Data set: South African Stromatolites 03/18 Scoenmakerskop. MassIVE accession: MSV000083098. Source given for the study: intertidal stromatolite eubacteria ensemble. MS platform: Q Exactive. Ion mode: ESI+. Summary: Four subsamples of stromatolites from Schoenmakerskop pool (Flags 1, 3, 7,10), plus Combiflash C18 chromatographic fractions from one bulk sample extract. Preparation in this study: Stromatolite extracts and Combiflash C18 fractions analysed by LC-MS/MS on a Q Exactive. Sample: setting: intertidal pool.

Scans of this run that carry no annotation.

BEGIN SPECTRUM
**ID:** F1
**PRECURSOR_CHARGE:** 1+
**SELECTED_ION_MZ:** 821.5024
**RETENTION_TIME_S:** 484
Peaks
* 107.0791; 3
* 110.1141; 3
* 161.9507; 3
* 219.7694; 3
* 321.1684; 25
* 401.4670; 4
* 523.3252; 16
* 539.2463; 8
* 580.8215; 4
* 803.5397; 4
* 821.5018; 100
END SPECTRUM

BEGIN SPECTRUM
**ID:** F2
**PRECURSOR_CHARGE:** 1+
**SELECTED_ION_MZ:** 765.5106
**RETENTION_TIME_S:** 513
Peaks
* 81.0702; 6
* 91.9044; 4
* 95.0856; 4
* 112.1501; 4
* 440.1303; 4
* 495.2911; 11
* 511.2849; 11
* 608.2731; 5
* 635.2255; 5
* 755.5000; 5
* 765.5129; 100
END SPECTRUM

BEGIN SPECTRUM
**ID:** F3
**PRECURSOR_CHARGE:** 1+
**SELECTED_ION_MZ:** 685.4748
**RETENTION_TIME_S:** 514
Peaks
* 80.9727; 3
* 91.9026; 7
* 91.9078; 3
* 97.1030; 3
* 185.1476; 3
* 307.1530; 5
* 401.3139; 46
* 639.3724; 12
* 685.4761; 100
END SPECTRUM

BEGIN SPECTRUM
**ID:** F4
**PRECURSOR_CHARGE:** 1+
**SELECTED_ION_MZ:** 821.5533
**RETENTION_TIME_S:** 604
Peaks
* 81.0698; 5
* 82.0729; 4
* 91.0243; 5
* 91.9043; 7
* 142.9388; 30
* 149.9786; 4
* 229.2557; 4
* 377.2663; 16
* 701.6063; 97
* 779.2903; 5
* 821.5535; 100
END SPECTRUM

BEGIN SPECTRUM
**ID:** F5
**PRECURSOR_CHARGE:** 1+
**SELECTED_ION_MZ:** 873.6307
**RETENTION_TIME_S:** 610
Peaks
* 91.9041; 12
* 103.8690; 6
* 202.9401; 6
* 217.1935; 6
* 813.6149; 29
* 873.6249; 100
END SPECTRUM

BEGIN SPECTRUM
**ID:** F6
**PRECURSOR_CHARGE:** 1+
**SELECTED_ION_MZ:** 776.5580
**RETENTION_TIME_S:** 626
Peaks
* 310.2742; 15
* 494.3093; 100
* 776.5643; 87
END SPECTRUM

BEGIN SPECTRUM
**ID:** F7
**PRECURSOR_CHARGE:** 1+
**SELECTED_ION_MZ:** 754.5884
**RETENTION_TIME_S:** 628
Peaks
* 79.9171; 4
* 92.0707; 7
* 133.9698; 4
* 310.2743; 100
* 328.2859; 20
* 390.0461; 4
* 482.4633; 6
* 486.4005; 4
* 535.5869; 4
* 629.9987; 6
* 754.5798; 29
END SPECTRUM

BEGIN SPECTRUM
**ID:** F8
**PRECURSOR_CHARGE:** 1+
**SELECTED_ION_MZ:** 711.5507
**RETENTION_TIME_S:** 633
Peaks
* 75.8986; 2
* 91.9045; 4
* 135.8279; 2
* 258.9248; 2
* 352.8722; 2
* 415.2944; 16
* 469.3117; 10
* 651.5076; 3
* 653.6395; 2
* 711.5532; 100
END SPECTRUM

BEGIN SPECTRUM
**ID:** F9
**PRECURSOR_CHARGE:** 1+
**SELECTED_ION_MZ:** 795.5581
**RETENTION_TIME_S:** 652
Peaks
* 91.9024; 5
* 97.1005; 3
* 124.0991; 3
* 301.0893; 12
* 495.2945; 9
* 523.3228; 12
* 795.5554; 100
END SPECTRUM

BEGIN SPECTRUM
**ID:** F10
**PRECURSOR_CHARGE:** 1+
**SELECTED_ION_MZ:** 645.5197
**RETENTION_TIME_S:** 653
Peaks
* 91.9052; 2
* 99.9021; 1
* 359.2663; 7
* 373.2831; 22
* 387.2987; 15
* 401.3149; 1
* 460.3129; 1
* 469.0101; 1
* 645.5198; 100
END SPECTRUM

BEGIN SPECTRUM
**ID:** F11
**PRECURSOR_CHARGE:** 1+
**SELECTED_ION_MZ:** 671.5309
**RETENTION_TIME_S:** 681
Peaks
* 76.0256; 2
* 98.8649; 2
* 144.1679; 2
* 195.8518; 2
* 333.9447; 2
* 359.2671; 15
* 373.2829; 9
* 389.2783; 18
* 415.2954; 9
* 623.6505; 3
* 671.5331; 100
END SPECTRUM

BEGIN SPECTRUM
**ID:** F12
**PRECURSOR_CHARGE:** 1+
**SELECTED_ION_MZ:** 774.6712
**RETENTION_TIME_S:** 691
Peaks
* 81.0328; 1
* 103.8647; 1
* 154.0961; 2
* 163.9783; 1
* 176.0466; 1
* 224.1375; 3
* 276.1672; 2
* 294.1791; 3
* 455.9504; 1
* 464.3827; 11
* 516.4110; 2
* 534.4223; 11
* 774.6701; 100
END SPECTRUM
